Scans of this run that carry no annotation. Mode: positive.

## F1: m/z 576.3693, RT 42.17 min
(111.1281, 48); (121.1320, 69); (124.1571, 51); (133.1221, 42); (135.1711, 57); (137.1750, 85); (147.0811, 35); (149.1530, 43); (151.1541, 32); (161.1440, 36); (163.1741, 33); (175.1140, 36); (239.2751, 91); (240.2751, 78); (245.2530, 32); (246.2930, 34); (263.2491, 100); (264.2640, 98)

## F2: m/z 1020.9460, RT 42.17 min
(80.9930, 19); (82.9480, 19); (86.0031, 19); (95.0180, 62); (109.0031, 46); (111.0540, 35); (135.0480, 38); (147.1820, 27); (148.0381, 54); (161.1620, 65); (162.0670, 78); (189.0841, 27); (201.2151, 24); (205.1950, 20); (243.0370, 33); (369.3851, 80); (370.3520, 100); (371.3800, 68)

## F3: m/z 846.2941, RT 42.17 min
(80.9771, 11); (149.0251, 50); (166.9831, 20); (184.0910, 61); (221.0840, 46); (225.0580, 64); (239.0470, 100); (255.7820, 12); (261.0830, 12); (286.2700, 21); (294.9611, 22); (299.0710, 56); (369.2261, 21); (549.5260, 32); (571.6271, 13); (573.6161, 20); (575.7421, 13); (724.4161, 12)

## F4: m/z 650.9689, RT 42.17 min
(66.9900, 13); (81.0260, 33); (93.0551, 13); (94.9770, 22); (135.0510, 20); (264.3091, 26); (354.7060, 13); (361.2031, 27); (362.1550, 22); (373.2580, 15); (374.2730, 12); (382.7460, 28); (388.3960, 16); (466.9990, 20); (508.9350, 61); (523.9301, 32); (550.9141, 100); (633.3190, 13)

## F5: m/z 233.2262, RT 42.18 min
(44.9250, 15); (54.9090, 14); (56.9901, 19); (69.0100, 13); (81.0230, 17); (83.0770, 16); (95.0840, 12); (96.0580, 17); (107.0560, 32); (108.1280, 19); (111.0880, 36); (122.1260, 20); (136.0791, 14); (150.0250, 22); (155.0161, 54); (164.0720, 12); (173.0141, 100); (217.0921, 75)

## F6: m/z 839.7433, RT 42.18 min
(81.0721, 30); (82.9800, 21); (85.0940, 18); (95.1281, 57); (97.1120, 32); (109.0950, 29); (119.1590, 18); (121.0431, 25); (135.1160, 23); (145.0810, 16); (184.0940, 76); (185.1511, 17); (239.1851, 17); (263.1381, 17); (313.3440, 23); (501.4420, 28); (509.5291, 49); (527.5021, 100)

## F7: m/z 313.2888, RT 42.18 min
(54.9290, 74); (56.9980, 8); (71.0950, 5); (79.0701, 5); (81.0491, 40); (83.1131, 4); (91.1141, 100); (92.0540, 62); (95.0471, 7); (99.0900, 9); (109.1300, 5); (148.9330, 54); (150.0251, 38); (159.0831, 9); (160.1170, 6); (188.1460, 6); (202.1120, 5); (225.1051, 79)

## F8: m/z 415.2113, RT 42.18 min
(71.0310, 5); (72.9820, 6); (74.0270, 6); (91.0670, 5); (100.9400, 2); (102.0020, 4); (111.0210, 3); (119.1121, 100); (119.9911, 62); (129.0601, 6); (133.1181, 4); (202.1080, 3); (216.1581, 3); (227.0020, 3); (319.2180, 2); (345.0021, 4); (345.8640, 10); (346.2740, 3)

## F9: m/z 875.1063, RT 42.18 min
(575.8360, 98); (576.5031, 5); (577.5610, 100); (601.5620, 96); (603.4270, 3)

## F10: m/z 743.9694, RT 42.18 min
(85.9150, 9); (184.0520, 100); (356.8280, 14); (359.9330, 8); (428.6610, 18); (442.7411, 8); (455.9950, 8); (470.5330, 13); (470.9010, 9); (484.9680, 17); (497.0110, 9); (497.8300, 30); (512.8480, 9); (539.8781, 28); (620.8410, 12); (621.8690, 32); (656.8630, 9); (684.9800, 7)

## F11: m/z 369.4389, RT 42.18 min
(70.0110, 15); (71.9620, 10); (135.9490, 100); (151.8610, 14); (159.8120, 18)

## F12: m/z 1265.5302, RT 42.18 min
(135.0890, 47); (135.9980, 34); (161.0210, 34); (356.7381, 100); (357.7450, 56); (358.6731, 68); (359.7301, 37); (494.8590, 37); (513.2600, 47); (549.3300, 34); (551.0341, 75); (576.7441, 39); (587.2480, 48); (612.9460, 34); (617.7110, 36); (640.8240, 64); (662.1221, 53); (701.9811, 38)

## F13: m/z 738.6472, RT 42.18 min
(84.9460, 2); (86.1100, 5); (90.9701, 5); (104.1121, 2); (122.9680, 2); (184.0700, 100); (185.0620, 27); (186.0021, 10); (189.0531, 2); (313.0640, 9); (339.2421, 2); (406.2380, 2); (409.9170, 3); (467.4561, 2); (551.4310, 2); (599.5440, 10); (672.6520, 12); (722.4731, 3)

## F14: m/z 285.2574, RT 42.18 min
(57.0161, 100); (71.0430, 34); (81.1120, 60); (83.0411, 32); (95.0770, 84); (97.0561, 44); (135.0990, 42); (145.1110, 37); (146.0940, 35); (147.0741, 37); (148.1160, 35); (150.0151, 47); (159.9851, 43); (162.0010, 33); (173.0291, 40); (175.0590, 38); (244.0950, 33); (270.0060, 39)

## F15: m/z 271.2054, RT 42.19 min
(56.9641, 33); (95.0510, 72); (105.0800, 34); (107.1040, 57); (109.1260, 67); (119.1420, 44); (121.0500, 52); (123.0990, 32); (132.9810, 46); (135.0240, 72); (144.9830, 40); (147.0341, 80); (149.1630, 45); (161.1360, 100); (175.1520, 77); (189.1980, 41); (215.2530, 60); (229.0100, 33)

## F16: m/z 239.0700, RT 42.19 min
(56.9260, 37); (58.9260, 11); (68.9591, 13); (73.0461, 42); (81.0310, 15); (88.9850, 32); (90.9461, 55); (95.0140, 21); (97.0250, 12); (104.9680, 30); (109.0360, 16); (119.1350, 22); (123.1180, 13); (133.0101, 21); (162.9290, 17); (165.0360, 15); (179.0320, 16); (221.0670, 100)

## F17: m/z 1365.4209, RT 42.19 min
(104.1420, 10); (148.8690, 12); (167.0030, 53); (221.1730, 66); (224.8380, 81); (225.1620, 47); (227.0320, 33); (239.0491, 100); (240.0220, 37); (281.1511, 24); (294.9390, 20); (299.0830, 54); (300.0300, 23); (359.2521, 12); (360.2020, 11); (443.9920, 11); (541.0730, 18); (785.6780, 14)

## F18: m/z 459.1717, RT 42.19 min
(111.0451, 21); (149.0060, 94); (151.0210, 42); (167.0080, 89); (168.1041, 36); (169.0211, 58); (221.1730, 36); (223.1000, 57); (224.9540, 100); (226.0461, 30); (226.9091, 81); (229.0390, 27); (239.0540, 89); (240.2191, 48); (241.1060, 79); (298.9130, 41); (300.7421, 22); (301.0630, 52)

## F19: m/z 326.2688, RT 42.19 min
(56.9800, 42); (58.9860, 100); (69.0620, 15); (70.9741, 25); (83.0040, 10); (85.0730, 10); (87.0860, 7); (88.0360, 35); (89.0780, 16); (117.0510, 21); (121.0580, 28); (133.1510, 8); (183.0940, 43); (241.9760, 64); (267.1681, 7); (284.2180, 12); (309.1741, 11); (311.2950, 7)

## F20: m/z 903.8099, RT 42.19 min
(81.0981, 17); (82.9911, 11); (95.1180, 16); (96.1210, 6); (97.0971, 8); (109.0661, 10); (111.0880, 5); (121.0970, 8); (135.1460, 6); (149.1000, 6); (265.3000, 12); (266.3190, 7); (601.4890, 6); (602.5991, 50); (603.5820, 90); (604.5960, 100); (605.5820, 46); (606.5601, 42)

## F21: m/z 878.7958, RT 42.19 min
(81.0980, 21); (83.0331, 14); (95.0490, 26); (96.0390, 16); (97.0370, 8); (109.0840, 16); (121.0700, 9); (184.1540, 33); (576.5530, 23); (577.5380, 58); (578.5391, 100); (579.5731, 98); (580.5690, 75); (581.5120, 41); (602.5380, 17); (603.5720, 52); (604.5710, 71); (605.5300, 54)

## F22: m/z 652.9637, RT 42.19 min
(356.7061, 19); (384.7350, 36); (398.8690, 6); (400.8361, 12); (426.7761, 47); (427.2381, 6); (441.4270, 7); (441.8540, 20); (468.7570, 57); (483.8480, 23); (484.8690, 10); (510.7910, 52); (511.2440, 7); (525.9910, 60); (542.9280, 8); (553.0801, 100); (557.9200, 8); (585.0070, 21)

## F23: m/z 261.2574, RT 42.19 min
(55.0041, 20); (56.9300, 36); (69.0270, 27); (71.0530, 18); (79.0341, 12); (81.0291, 53); (93.0471, 51); (97.0200, 21); (107.0690, 90); (109.0760, 58); (121.0721, 69); (123.0680, 23); (135.0740, 82); (149.1250, 100); (163.1561, 31); (177.2010, 23); (191.1660, 18); (205.2330, 14)

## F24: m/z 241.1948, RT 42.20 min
(54.9570, 54); (56.9350, 85); (68.9800, 41); (81.0481, 43); (83.1000, 57); (94.9730, 38); (97.1061, 38); (105.0001, 74); (121.1151, 38); (131.0680, 57); (133.0961, 62); (145.0320, 85); (147.0880, 40); (159.0350, 100); (170.9700, 40); (185.0580, 87); (199.1180, 46); (223.0610, 63)

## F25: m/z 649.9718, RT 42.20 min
(81.0901, 100); (93.0880, 26); (95.0681, 46); (109.1040, 16); (119.0510, 22); (135.1230, 17); (149.0580, 18); (161.1350, 17); (261.2570, 15); (263.3250, 15); (361.2690, 100); (369.3831, 29); (373.3510, 99); (375.2630, 15); (387.3300, 21); (427.3230, 20); (441.0821, 16); (507.9260, 16)

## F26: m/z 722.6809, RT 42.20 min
(74.0471, 100); (76.0301, 11); (95.1191, 5); (136.8481, 6); (146.9740, 6); (157.0480, 4); (161.1471, 5); (201.9781, 5); (213.0860, 4); (216.0310, 8); (264.2720, 4); (284.7300, 8); (361.2150, 9); (432.8020, 6); (518.8830, 6); (617.8050, 5); (625.6141, 6); (653.4401, 4)

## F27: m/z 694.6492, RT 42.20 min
(138.1850, 21); (386.9040, 37); (397.2821, 22); (403.1440, 27); (415.7501, 29); (428.9030, 23); (443.6920, 22); (470.8910, 34); (504.4030, 25); (512.9190, 22); (526.9351, 35); (554.7750, 37); (555.1500, 100); (586.8230, 29); (654.3950, 25); (678.6241, 27); (679.4630, 27); (685.5120, 24)

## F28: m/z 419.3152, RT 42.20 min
(56.9830, 36); (57.8930, 13); (71.0031, 60); (72.0370, 34); (84.0811, 11); (85.0790, 22); (86.1110, 11); (89.0410, 13); (109.0721, 13); (133.0990, 12); (148.8980, 24); (150.0170, 19); (150.9451, 12); (171.0491, 100); (172.0870, 44); (343.3040, 8); (361.0100, 18); (403.3080, 25)

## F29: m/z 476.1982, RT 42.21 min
(142.0640, 69); (149.0360, 64); (167.0421, 43); (223.1590, 51); (224.9870, 59); (227.0050, 61); (227.8901, 71); (239.1930, 40); (240.1200, 81); (241.0730, 55); (295.9570, 48); (297.0270, 42); (299.9000, 37); (300.9080, 54); (301.8511, 48); (302.1590, 38); (355.9750, 36); (372.1060, 100)

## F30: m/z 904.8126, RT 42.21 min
(80.9790, 12); (95.0710, 12); (96.1290, 8); (96.9871, 8); (109.1351, 11); (123.1550, 9); (149.0280, 6); (184.0100, 26); (266.1781, 7); (578.5430, 7); (602.4241, 17); (603.4871, 51); (604.5320, 100); (605.5350, 68); (606.6340, 40); (607.6120, 25); (627.5770, 7); (887.7120, 6)

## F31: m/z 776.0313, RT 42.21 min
(184.0460, 37); (315.2921, 24); (316.3200, 19); (384.9230, 34); (399.6990, 19); (426.7661, 64); (441.7960, 29); (468.9270, 59); (483.9040, 21); (510.9510, 100); (514.6900, 19); (515.1010, 18); (526.7650, 26); (542.9450, 38); (578.8460, 41); (592.0190, 25); (605.9710, 14); (715.9811, 38)

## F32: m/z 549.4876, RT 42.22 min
(66.9191, 32); (69.0510, 45); (71.0041, 53); (81.1021, 70); (85.0640, 42); (95.1230, 100); (97.0931, 53); (109.1300, 60); (111.1150, 30); (121.0100, 40); (123.0360, 37); (137.1120, 21); (149.0941, 15); (211.1900, 20); (219.2050, 22); (237.2320, 30); (239.2090, 24); (265.2400, 23)

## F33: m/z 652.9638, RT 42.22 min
(371.7561, 8); (385.9360, 19); (400.4940, 8); (427.7780, 26); (442.4430, 9); (442.9471, 8); (469.9330, 32); (477.9960, 11); (484.4561, 9); (484.9910, 16); (511.9171, 36); (512.3860, 9); (526.9530, 53); (554.0840, 100); (558.7801, 7); (581.3730, 7); (585.9171, 18); (637.3281, 8)

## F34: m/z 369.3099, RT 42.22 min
(107.8460, 17); (109.9000, 45); (119.9500, 10); (133.9770, 23); (135.9490, 61); (145.9380, 5); (147.8280, 100); (151.8350, 9)

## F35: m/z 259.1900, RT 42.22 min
(56.9891, 22); (69.0230, 20); (71.0660, 14); (81.0350, 25); (91.0510, 16); (93.0960, 15); (95.1090, 37); (105.0891, 52); (107.0960, 28); (109.1441, 24); (119.1210, 57); (121.1060, 20); (133.1451, 75); (147.1201, 100); (161.0240, 35); (175.1630, 26); (189.1300, 15); (203.1400, 17)

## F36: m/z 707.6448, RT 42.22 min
(83.0150, 4); (86.0330, 5); (135.0500, 7); (146.9930, 3); (170.7990, 3); (184.1660, 100); (185.1131, 32); (186.0920, 8); (187.8090, 4); (379.8281, 4); (403.1091, 4); (426.0560, 8); (454.9501, 6); (482.5570, 4); (499.4040, 4); (523.8240, 5); (544.9761, 5); (671.7060, 3)

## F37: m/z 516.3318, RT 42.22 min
(56.8941, 5); (85.0340, 10); (88.1151, 12); (89.0520, 4); (95.0830, 4); (102.1131, 100); (119.0450, 37); (127.0941, 9); (135.1060, 5); (142.9030, 4); (259.8160, 4); (289.2570, 3); (327.0051, 13); (327.3520, 10); (355.3420, 38); (415.1520, 4); (481.2620, 3); (498.4960, 8)

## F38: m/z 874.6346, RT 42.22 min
(575.8080, 100); (577.5990, 100); (601.6130, 100); (603.4550, 6)

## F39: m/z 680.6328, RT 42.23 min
(113.0320, 20); (235.0660, 27); (264.1550, 69); (367.2910, 100); (369.3080, 23); (370.2841, 21); (425.4980, 19); (463.4810, 20); (474.7580, 25); (496.9950, 32); (551.1801, 24); (577.4350, 19); (608.2690, 30); (611.7120, 24); (618.7751, 32); (629.5790, 35); (646.4450, 28); (664.5550, 59)

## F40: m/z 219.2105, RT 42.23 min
(56.9351, 2); (69.0040, 3); (76.9751, 17); (78.9731, 3); (81.0671, 3); (93.0660, 5); (95.0571, 100); (105.0620, 17); (107.1121, 11); (121.1261, 6); (135.0660, 4); (141.0031, 31); (163.1430, 3); (177.0620, 4)

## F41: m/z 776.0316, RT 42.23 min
(315.9931, 33); (385.0951, 35); (401.8541, 31); (426.6750, 44); (427.7061, 78); (468.8800, 32); (469.9230, 53); (484.7830, 34); (511.0341, 42); (511.6510, 33); (511.9630, 98); (514.8311, 42); (515.8690, 47); (542.9190, 40); (543.8810, 100); (553.8931, 41); (579.8780, 32); (716.9530, 76)

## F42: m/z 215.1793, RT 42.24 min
(54.9761, 19); (78.9730, 21); (94.9980, 25); (105.1301, 37); (107.1030, 31); (120.0900, 65); (122.0270, 30); (122.9680, 34); (131.1210, 23); (134.0910, 65); (146.0220, 61); (159.0060, 34); (160.0140, 100); (174.1320, 40); (180.9910, 33); (188.0511, 80); (198.0860, 24); (201.0291, 26)

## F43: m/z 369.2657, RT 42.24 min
(69.9410, 13); (70.9830, 8); (73.0290, 8); (83.0970, 23); (83.8900, 12); (94.0390, 14); (98.1290, 16); (105.8790, 12); (109.8940, 68); (119.8650, 16); (121.8430, 33); (123.8450, 41); (133.8320, 34); (135.8480, 100); (138.1770, 9); (287.3560, 28)

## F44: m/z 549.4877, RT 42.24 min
(69.0490, 11); (71.1040, 17); (81.1091, 18); (83.0360, 20); (85.0460, 13); (95.0971, 26); (97.0820, 13); (109.0861, 17); (121.1160, 12); (123.0680, 9); (149.0381, 33); (166.9720, 20); (221.1210, 78); (225.0170, 59); (239.1080, 100); (295.0930, 35); (299.0230, 38); (369.0891, 27)

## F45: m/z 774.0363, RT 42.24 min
(149.0250, 59); (149.9900, 20); (166.9370, 17); (183.9991, 100); (221.0530, 62); (222.1580, 29); (225.0300, 62); (226.0031, 56); (239.2331, 68); (240.1620, 30); (295.2280, 58); (296.3631, 18); (298.9800, 63); (300.1960, 28); (370.0741, 32); (508.0941, 26); (511.8090, 15); (539.8831, 17)

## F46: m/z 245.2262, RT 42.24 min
(56.9930, 11); (68.9970, 42); (73.0011, 11); (83.0110, 26); (101.0660, 14); (105.1001, 19); (106.0151, 12); (111.0560, 23); (115.0311, 100); (119.0001, 27); (120.0000, 16); (133.0810, 18); (134.1000, 24); (146.9660, 14); (161.2041, 12); (161.9490, 28); (204.1891, 12); (228.2230, 23)

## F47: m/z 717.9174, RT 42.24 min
(184.0240, 100); (358.9190, 19); (384.6890, 10); (386.7960, 33); (400.7900, 18); (428.8560, 34); (470.8980, 19); (485.0170, 10); (495.8200, 12); (511.8421, 13); (512.7681, 43); (516.9430, 11); (521.8391, 12); (523.8120, 20); (580.9830, 19); (593.9330, 19); (608.0500, 19); (658.2740, 11)

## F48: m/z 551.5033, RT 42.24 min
(67.0260, 29); (68.9850, 57); (71.0660, 81); (81.0211, 64); (82.0240, 35); (82.9900, 100); (85.0450, 64); (86.0691, 36); (95.1160, 88); (96.0320, 50); (97.1310, 67); (110.0240, 48); (111.0771, 38); (221.9730, 36); (239.1380, 89); (240.1461, 87); (241.0860, 83); (497.3351, 45)

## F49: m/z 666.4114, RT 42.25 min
(81.5130, 5); (95.5290, 7); (109.5461, 9); (135.4700, 14); (147.4590, 20); (149.4371, 8); (161.3890, 21); (175.3730, 11); (189.4260, 7); (203.4200, 7); (215.4281, 7); (233.4660, 7); (243.4300, 11); (257.4091, 6); (259.4030, 8); (287.4550, 7); (369.4510, 100)

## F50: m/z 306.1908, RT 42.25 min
(55.0230, 9); (57.0480, 7); (72.9650, 12); (88.0360, 39); (92.9950, 4); (99.0910, 100); (100.0310, 6); (110.0850, 4); (112.9561, 15); (144.9450, 9); (175.8310, 4); (191.1640, 8); (200.9990, 5); (218.2260, 7); (236.2590, 6); (270.1720, 5); (288.2610, 15); (289.2470, 5)

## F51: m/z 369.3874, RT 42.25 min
(70.9440, 8); (71.9420, 10); (83.0800, 21); (94.0280, 13); (97.0830, 29); (98.0520, 19); (108.0230, 24); (109.8690, 71); (111.1180, 17); (112.0390, 17); (119.8340, 17); (135.8180, 100); (287.3510, 27); (313.3690, 8)

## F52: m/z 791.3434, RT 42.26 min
(86.0990, 7); (142.1360, 11); (142.9600, 3); (184.1220, 90); (264.2700, 9); (314.3370, 60); (315.3860, 100); (493.4151, 2); (651.5361, 7); (775.3510, 31)

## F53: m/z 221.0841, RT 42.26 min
(56.8930, 8); (68.9911, 3); (73.0001, 23); (74.9780, 8); (83.0430, 3); (91.0540, 26); (92.9970, 12); (95.0560, 4); (97.0800, 4); (110.9930, 3); (120.9950, 6); (139.0221, 5); (148.9940, 100); (163.0421, 4); (177.0050, 9); (195.1130, 4); (205.1910, 5); (209.0220, 10)

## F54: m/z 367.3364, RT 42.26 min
(57.0121, 14); (59.0070, 16); (69.0200, 10); (81.0420, 11); (83.1140, 7); (95.0670, 9); (111.1220, 10); (133.0800, 5); (135.0400, 8); (145.0440, 8); (147.0940, 11); (149.1491, 9); (158.9620, 11); (161.0960, 11); (173.1060, 9); (197.0901, 100); (229.1740, 6); (307.3270, 5)

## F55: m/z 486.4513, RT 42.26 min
(59.9540, 100); (88.0591, 15); (95.0370, 10); (100.0720, 13); (102.0960, 36); (141.9990, 16); (202.0901, 12); (203.0081, 10); (267.2450, 13); (315.1421, 11); (336.1750, 13); (356.6811, 12); (402.0560, 15); (402.8040, 51); (415.2471, 14); (430.0730, 17); (448.2460, 9); (468.8201, 11)

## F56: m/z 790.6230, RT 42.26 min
(86.0740, 4); (88.0841, 18); (142.1030, 100); (184.0461, 72); (185.0641, 18); (186.0840, 8)

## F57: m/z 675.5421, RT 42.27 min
(86.0830, 3); (95.1020, 2); (184.0970, 100); (305.0740, 4); (355.8700, 2); (383.8200, 8); (425.9030, 6); (440.7380, 2); (467.9180, 6); (481.9230, 2); (509.8850, 11); (524.9690, 5); (551.8920, 10); (552.2980, 2)

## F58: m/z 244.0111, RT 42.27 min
(54.9580, 34); (57.0541, 27); (68.9840, 25); (81.1031, 34); (83.0611, 38); (91.1200, 24); (93.0930, 29); (95.1010, 57); (105.0950, 55); (109.1261, 29); (119.0400, 100); (133.1201, 69); (147.0551, 58); (160.9320, 75); (163.0240, 48); (175.1340, 37); (189.1900, 44); (217.1550, 28)

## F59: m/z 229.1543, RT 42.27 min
(54.9720, 14); (68.9761, 23); (81.0140, 11); (88.0260, 8); (93.1100, 10); (95.0641, 25); (100.0130, 100); (105.1011, 14); (114.0690, 14); (119.0650, 13); (121.0670, 17); (133.1480, 16); (135.1081, 11); (145.1480, 14); (147.0930, 28); (159.0150, 22); (173.1380, 22); (187.1340, 12)

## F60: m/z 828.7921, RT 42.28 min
(70.9691, 3); (81.0540, 5); (83.0891, 3); (85.1080, 3); (95.0140, 5); (109.0750, 4); (125.0380, 5); (147.0711, 3); (184.0570, 100); (185.0670, 10); (264.3100, 4); (271.1940, 3); (299.0641, 2); (523.4600, 38); (569.6800, 96); (645.5560, 11)

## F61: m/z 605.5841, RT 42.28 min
(67.0730, 34); (68.9711, 64); (70.9550, 25); (81.0991, 53); (82.0220, 24); (83.0881, 66); (85.1200, 25); (95.0800, 80); (97.0370, 45); (111.1020, 30); (121.1170, 29); (135.1190, 41); (264.2250, 40); (265.1200, 32); (267.2150, 28); (299.3200, 100); (346.2250, 46); (570.6151, 63)

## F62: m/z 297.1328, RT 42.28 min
(54.9241, 20); (56.9630, 27); (68.9830, 11); (71.0330, 9); (73.0301, 28); (75.0890, 8); (81.0210, 16); (85.0800, 8); (90.9840, 22); (93.0761, 11); (97.1010, 10); (109.1450, 6); (225.0271, 37); (226.0961, 12); (227.1110, 100); (229.0370, 16); (281.0890, 11); (282.9670, 25)

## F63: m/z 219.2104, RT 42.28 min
(56.9331, 4); (69.0100, 5); (77.0550, 5); (77.9290, 4); (93.0100, 5); (94.9980, 100); (96.0751, 82); (105.0670, 16); (106.0620, 15); (107.1180, 8); (108.0240, 6); (122.1250, 5); (141.0011, 21); (141.9551, 25); (160.0560, 4); (164.0890, 5); (177.9970, 13); (204.9860, 4)

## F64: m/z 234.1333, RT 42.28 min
(54.9291, 3); (56.9911, 100); (67.0480, 4); (68.9490, 5); (81.0961, 10); (95.0670, 14); (101.0441, 4); (107.1450, 3); (109.0940, 11); (123.0471, 12); (133.1241, 3); (151.1551, 2); (161.0450, 3); (163.0540, 3); (175.1650, 3); (179.1071, 95); (217.0801, 3); (218.1310, 2)

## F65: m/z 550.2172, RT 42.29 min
(220.9951, 6); (222.0910, 9); (223.0921, 6); (225.0380, 5); (239.1880, 8); (239.8870, 4); (240.2430, 6); (240.8981, 5); (242.0100, 4); (299.9800, 4); (355.9090, 5); (357.0710, 18); (372.1281, 5); (384.7621, 100); (426.7850, 56); (468.8810, 31); (497.3090, 6); (510.9050, 13)

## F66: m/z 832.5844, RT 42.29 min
(86.0791, 8); (91.1210, 7); (109.0810, 7); (146.9750, 7); (184.0551, 100); (221.0480, 6); (224.9821, 7); (239.0460, 10); (284.9550, 7); (299.1500, 15); (355.1130, 27); (415.3190, 8); (525.4631, 9); (572.7200, 28); (573.4450, 15); (573.8010, 13); (649.5811, 49); (773.4630, 9)

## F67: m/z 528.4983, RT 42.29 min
(86.1111, 5); (102.0960, 34); (104.0181, 72); (111.1181, 2); (184.0430, 100); (346.2321, 5); (403.7641, 3); (426.0410, 3); (452.3611, 4); (458.1450, 3); (511.4270, 21)

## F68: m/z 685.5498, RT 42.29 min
(71.0240, 4); (73.0520, 3); (149.0900, 3); (184.0610, 4); (225.1270, 6); (239.0101, 4); (285.1891, 3); (299.0940, 5); (341.0760, 4); (354.9350, 3); (355.8750, 6); (356.2280, 8); (358.9651, 20); (359.9190, 16); (429.0530, 9); (430.1050, 14); (570.5400, 100); (571.0840, 3)

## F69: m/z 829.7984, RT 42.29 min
(80.9990, 4); (85.0850, 5); (95.0390, 9); (97.0370, 4); (109.0830, 6); (134.9870, 4); (150.9941, 3); (184.0251, 16); (225.1501, 5); (226.2020, 7); (272.2361, 3); (523.4820, 10); (524.5410, 34); (525.4790, 26); (570.6090, 23); (571.5551, 85); (572.6030, 100); (575.5760, 7)

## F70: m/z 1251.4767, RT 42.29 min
(355.7300, 17); (398.7350, 19); (410.7620, 23); (453.5480, 17); (454.0210, 33); (467.7440, 19); (494.6820, 22); (495.8441, 20); (510.8600, 50); (524.9640, 19); (536.6480, 17); (536.9980, 20); (537.9060, 41); (560.2920, 15); (577.8310, 17); (595.9301, 17); (618.9550, 24); (619.8431, 100)

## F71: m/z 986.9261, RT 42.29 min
(79.8741, 14); (83.0590, 20); (103.1070, 14); (109.0490, 12); (121.1250, 12); (135.0460, 13); (161.0240, 11); (179.0431, 10); (215.0411, 15); (259.0840, 12); (321.1380, 13); (338.3590, 100); (339.2021, 43); (369.3770, 27); (370.3100, 17); (490.0911, 13); (829.7000, 11); (891.1050, 10)

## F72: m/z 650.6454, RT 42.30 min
(80.9950, 61); (82.1030, 17); (95.0861, 22); (184.1420, 15); (264.1840, 100); (282.3000, 20); (361.2841, 35); (362.3570, 41); (370.3980, 25); (373.4110, 36); (374.1730, 27); (424.9200, 36); (466.8170, 25); (509.0700, 21); (523.9590, 18); (550.9340, 51); (582.9970, 16); (632.7350, 16)

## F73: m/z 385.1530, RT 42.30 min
(72.9061, 26); (91.0460, 17); (149.0730, 30); (167.1010, 20); (169.1391, 16); (221.1030, 27); (223.0491, 36); (224.9870, 62); (225.9470, 32); (227.0150, 100); (228.9800, 25); (239.0570, 48); (241.0410, 51); (296.9930, 27); (298.0970, 17); (298.9470, 24); (301.0230, 41); (358.7520, 54)

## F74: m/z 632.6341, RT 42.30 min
(252.2981, 9); (264.2770, 100); (354.6880, 7); (368.3160, 5); (382.7350, 20); (397.3230, 4); (397.6830, 4); (424.6990, 16); (425.1820, 4); (438.6860, 5); (466.8200, 19); (480.9420, 4); (481.7980, 10); (508.7270, 4); (509.1591, 10); (523.8380, 5); (550.9460, 13); (614.6510, 5)

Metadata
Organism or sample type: Homo sapiens
MS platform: Orbitrap Eclipse
Method: MS/MS in quadrupole linear ion trap
Material: plasma (NIST SRM 1950 reference material)
Project: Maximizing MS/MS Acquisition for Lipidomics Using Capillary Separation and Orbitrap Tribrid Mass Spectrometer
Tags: lipidomics, nanoLC, tribrid instrument
